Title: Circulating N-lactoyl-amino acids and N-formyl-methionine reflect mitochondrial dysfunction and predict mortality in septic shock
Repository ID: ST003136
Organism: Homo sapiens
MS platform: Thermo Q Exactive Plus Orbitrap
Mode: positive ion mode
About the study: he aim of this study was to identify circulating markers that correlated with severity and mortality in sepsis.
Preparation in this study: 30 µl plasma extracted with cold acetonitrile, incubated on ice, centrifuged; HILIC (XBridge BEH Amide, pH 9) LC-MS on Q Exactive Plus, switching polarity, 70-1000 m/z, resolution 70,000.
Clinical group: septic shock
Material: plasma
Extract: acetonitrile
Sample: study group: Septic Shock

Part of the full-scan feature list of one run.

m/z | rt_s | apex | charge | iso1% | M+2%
124.087 | 84 | 1.4e8 | - | - | -
99.055 | 84 | 5.3e6 | - | - | -
100.112 | 86 | 3.2e6 | - | - | -
88.076 | 86 | 2.2e6 | - | - | -
90.091 | 86 | 1.4e6 | - | - | -
163.133 | 87 | 2.0e7 | 1 | 9 | -
224.084 | 87 | 8.5e6 | 1 | 13 | 32
144.982 | 87 | 4.8e6 | - | - | -
318.191 | 87 | 2.9e6 | - | - | -
107.070 | 87 | 2.7e6 | - | - | -
180.159 | 87 | 2.5e6 | - | - | -
362.117 | 87 | 2.4e6 | - | - | -
146.980 | 87 | 2.2e6 | - | - | -
326.085 | 87 | 1.4e6 | - | - | -
238.099 | 87 | 1.2e6 | - | - | -
346.122 | 88 | 5.3e7 | 1 | 18 | 4
198.058 | 88 | 7.8e6 | 1 | 9 | 5
207.159 | 88 | 3.0e6 | - | - | -
290.160 | 88 | 2.8e6 | - | - | -
172.071 | 88 | 1.8e6 | - | - | -
169.086 | 88 | 1.5e6 | - | - | -
97.065 | 88 | 1.4e6 | - | - | -
834.600 | 89 | 1.7e7 | 1 | 56 | -
832.584 | 89 | 5.0e6 | 1 | 51 | -
792.589 | 89 | 4.9e6 | 1 | 51 | -
818.605 | 89 | 2.6e6 | 1 | 53 | -
820.620 | 89 | 2.0e6 | 1 | 50 | -
790.574 | 89 | 1.6e6 | 1 | 43 | -
149.117 | 89 | 1.2e6 | - | - | -
378.112 | 89 | 1.2e6 | 1 | 15 | -
782.570 | 90 | 1.4e8 | 1 | 48 | -
806.569 | 90 | 9.0e7 | 1 | 48 | -
810.600 | 90 | 5.0e7 | 1 | 47 | 18
808.583 | 90 | 4.2e7 | 1 | 45 | -
780.554 | 90 | 1.3e7 | 1 | 53 | -
794.605 | 90 | 1.0e7 | 1 | 49 | -
768.589 | 90 | 8.3e6 | 1 | 49 | 25
766.574 | 90 | 6.7e6 | 1 | 44 | -
90.065 | 90 | 2.3e6 | - | - | -
84.394 | 90 | 2.2e6 | - | - | -
796.583 | 90 | 2.1e6 | 1 | 57 | 25
89.728 | 90 | 2.1e6 | - | - | -
128.045 | 90 | 1.8e6 | - | - | -
89.841 | 90 | 1.6e6 | - | - | -
87.398 | 90 | 1.5e6 | - | - | -
804.554 | 90 | 1.4e6 | 1 | 51 | -
822.635 | 90 | 1.2e6 | 1 | 48 | -
784.583 | 91 | 5.4e7 | 1 | 43 | -
87.062 | 91 | 3.4e6 | - | - | -
742.574 | 91 | 2.4e6 | 1 | 42 | -
184.073 | 91 | 2.3e6 | 1 | 6 | -
758.570 | 93 | 2.9e8 | 1 | 46 | -
172.072 | 93 | 1.2e8 | 1 | 7 | -
786.600 | 93 | 6.0e7 | 1 | 49 | 19
84.284 | 93 | 1.7e7 | - | - | -
756.554 | 93 | 1.3e7 | 1 | 45 | -
84.395 | 93 | 7.7e6 | 1 | 5 | -
772.585 | 93 | 4.4e6 | 1 | 45 | -
84.619 | 93 | 1.9e6 | - | - | -
760.584 | 94 | 1.2e8 | 1 | 38 | 9
732.554 | 94 | 1.0e7 | 1 | 45 | -
84.508 | 94 | 5.0e6 | - | - | -
242.094 | 94 | 3.8e6 | 1 | 15 | 37
84.282 | 94 | 3.1e6 | - | - | -
730.538 | 94 | 3.0e6 | 1 | 44 | -
744.553 | 94 | 3.0e6 | 1 | 50 | -
87.398 | 94 | 3.0e6 | - | - | -
744.589 | 94 | 2.0e6 | 1 | 65 | -
746.568 | 94 | 1.7e6 | 1 | 44 | 23
734.568 | 95 | 4.0e6 | 1 | 44 | 10
706.538 | 95 | 1.4e6 | 1 | 34 | -
746.605 | 95 | 1.4e6 | 1 | 50 | 14
240.078 | 96 | 1.5e7 | 1 | 15 | 29
188.067 | 97 | 3.4e7 | 1 | 6 | -
703.574 | 97 | 2.1e7 | 1 | 41 | 10
701.559 | 97 | 1.7e7 | 1 | 43 | -
403.361 | 97 | 1.7e7 | - | - | -
362.117 | 97 | 1.6e7 | 1 | 20 | -
306.081 | 97 | 7.8e6 | - | - | -
729.590 | 97 | 7.0e6 | 1 | 46 | -
114.091 | 97 | 6.0e6 | 1 | 8 | -
207.149 | 97 | 5.6e6 | - | - | -
275.039 | 97 | 5.2e6 | - | - | -
675.543 | 97 | 5.0e6 | - | - | -
308.078 | 97 | 4.7e6 | - | - | -
811.667 | 97 | 4.6e6 | 1 | 52 | 27
277.036 | 97 | 3.0e6 | - | - | -
400.342 | 97 | 2.6e6 | - | - | -
689.559 | 97 | 2.0e6 | 1 | 49 | 9
214.053 | 97 | 1.9e6 | - | - | -
785.649 | 97 | 1.6e6 | 1 | 55 | -
332.106 | 97 | 1.6e6 | - | - | -
757.621 | 97 | 1.5e6 | - | - | -
214.090 | 97 | 1.4e6 | 1 | 11 | -
381.367 | 98 | 2.1e7 | 1 | 22 | 3
74.096 | 98 | 1.8e6 | - | - | -
568.339 | 100 | 2.2e6 | 1 | 38 | -
299.139 | 100 | 2.2e6 | 1 | 16 | -
583.255 | 100 | 2.0e6 | 1 | 37 | 7
370.295 | 100 | 1.5e6 | 1 | 21 | -
524.371 | 101 | 2.3e7 | 1 | 28 | 5
544.339 | 101 | 6.3e6 | 1 | 30 | -
368.279 | 101 | 1.6e6 | 1 | 22 | -
546.356 | 101 | 1.2e6 | 1 | 30 | -
520.340 | 102 | 2.2e7 | 1 | 27 | -
522.356 | 102 | 2.1e7 | 1 | 29 | -
344.279 | 102 | 1.7e6 | 1 | 20 | -
510.355 | 102 | 1.7e6 | 1 | 32 | -
496.340 | 103 | 8.1e7 | 1 | 26 | 5
100.075 | 103 | 3.3e6 | - | - | -
518.322 | 103 | 1.4e6 | 1 | 27 | -
494.324 | 104 | 2.0e6 | 1 | 26 | -
482.324 | 104 | 1.3e6 | 1 | 25 | -
529.400 | 105 | 6.2e6 | 1 | 34 | 6
74.096 | 107 | 1.7e6 | - | - | -
249.097 | 109 | 2.6e6 | 1 | 11 | -
100.076 | 110 | 2.2e8 | 1 | 6 | -
403.361 | 110 | 4.0e6 | 1 | 25 | -
199.144 | 110 | 3.0e6 | 1 | 10 | -
381.367 | 111 | 5.9e6 | 1 | 22 | 3
192.159 | 111 | 2.3e6 | 1 | 8 | -
245.070 | 113 | 4.0e6 | 1 | 9 | 5
123.055 | 117 | 4.5e6 | 1 | 7 | -
118.086 | 121 | 1.6e6 | 1 | 5 | -
143.082 | 122 | 1.4e6 | 1 | 7 | -
185.129 | 123 | 1.4e7 | 1 | 10 | -
265.204 | 125 | 3.4e6 | 2 | 35 | -
243.055 | 126 | 1.4e6 | 1 | 8 | 5
299.139 | 128 | 2.4e6 | 1 | 18 | -
372.202 | 131 | 3.5e6 | 1 | 20 | 2
428.069 | 132 | 1.2e7 | 1 | 16 | 8
116.071 | 132 | 2.5e6 | 1 | 5 | -
544.339 | 132 | 1.6e6 | 1 | 31 | -
153.066 | 135 | 1.3e7 | 1 | 8 | 1
524.371 | 135 | 5.4e6 | 1 | 29 | 5
522.356 | 135 | 4.9e6 | 1 | 28 | -
169.097 | 135 | 3.0e6 | 1 | 10 | -
177.127 | 136 | 2.0e6 | 1 | 12 | -
496.340 | 138 | 2.7e7 | 1 | 27 | 4
520.340 | 138 | 6.0e6 | 1 | 28 | -
316.248 | 138 | 4.0e6 | - | - | -
241.093 | 139 | 1.5e6 | 1 | 9 | -
518.322 | 142 | 1.7e6 | 1 | 26 | -
314.233 | 144 | 3.4e6 | 1 | 18 | 3
388.197 | 144 | 2.5e6 | 1 | 18 | 4
160.097 | 144 | 1.5e6 | 1 | 7 | -
393.152 | 145 | 1.5e6 | 1 | 21 | 4
121.072 | 156 | 2.6e6 | 1 | 2 | -
172.040 | 156 | 1.2e6 | 1 | 5 | 4
116.071 | 159 | 3.9e6 | - | - | -
116.071 | 162 | 4.4e6 | 1 | 5 | -
291.236 | 167 | 1.8e7 | 1 | 16 | 1
310.201 | 167 | 3.7e6 | 1 | 17 | 2
102.055 | 167 | 1.9e6 | 1 | 5 | -
288.217 | 169 | 3.9e6 | 1 | 16 | 1
105.034 | 171 | 2.5e6 | - | - | -
554.312 | 172 | 1.4e6 | 2 | 73 | -
180.066 | 175 | 5.5e6 | 1 | 10 | 1
105.034 | 176 | 4.6e6 | 1 | 8 | -
186.051 | 178 | 1.7e6 | - | - | -
308.085 | 178 | 1.2e6 | 1 | 12 | -
202.180 | 182 | 2.0e6 | 1 | 12 | -
159.028 | 187 | 9.1e6 | 1 | 6 | -
175.002 | 187 | 2.0e6 | 1 | 6 | 8
295.066 | 187 | 1.4e6 | 1 | 9 | -
375.262 | 188 | 3.9e7 | 2 | 42 | -
749.516 | 188 | 1.0e7 | 1 | 41 | 11
137.046 | 189 | 3.5e7 | - | - | -
286.201 | 189 | 8.7e6 | 1 | 16 | 1
247.144 | 189 | 2.6e6 | 1 | 14 | -
250.105 | 192 | 9.2e6 | 1 | 10 | -
136.048 | 193 | 6.9e6 | - | - | -
114.079 | 193 | 1.9e6 | - | - | -
114.070 | 194 | 7.7e6 | - | - | -
114.061 | 194 | 6.6e6 | - | - | -
249.107 | 194 | 3.4e6 | - | - | -
114.060 | 194 | 2.4e6 | - | - | -
114.026 | 194 | 1.7e6 | - | - | -
114.052 | 194 | 1.4e6 | - | - | -
227.136 | 194 | 1.2e6 | - | - | -
172.119 | 195 | 1.4e6 | - | - | -
114.066 | 196 | 1.3e9 | 1 | 4 | -
227.125 | 196 | 2.1e8 | 1 | 9 | -
115.063 | 196 | 1.5e7 | 1 | 4 | -
228.122 | 196 | 4.7e6 | 1 | 4 | -
114.073 | 199 | 2.6e6 | - | - | -
181.097 | 201 | 2.0e7 | 1 | 10 | -
166.072 | 202 | 3.2e6 | 1 | 7 | -
115.070 | 203 | 2.1e7 | - | - | -
142.086 | 204 | 1.6e6 | 1 | 8 | -
247.092 | 206 | 2.3e6 | 1 | 10 | -
368.254 | 206 | 2.3e6 | 2 | 41 | -
115.050 | 206 | 1.8e6 | 1 | 4 | -
100.112 | 207 | 3.3e6 | 1 | 7 | -
260.186 | 207 | 2.6e6 | 1 | 14 | -
116.107 | 208 | 6.1e6 | 1 | 6 | -
271.092 | 208 | 2.2e6 | 1 | 12 | 1
181.053 | 213 | 5.1e6 | 1 | 6 | 5
376.096 | 213 | 2.9e6 | 1 | 18 | 3
238.063 | 216 | 1.2e6 | 1 | 13 | 32
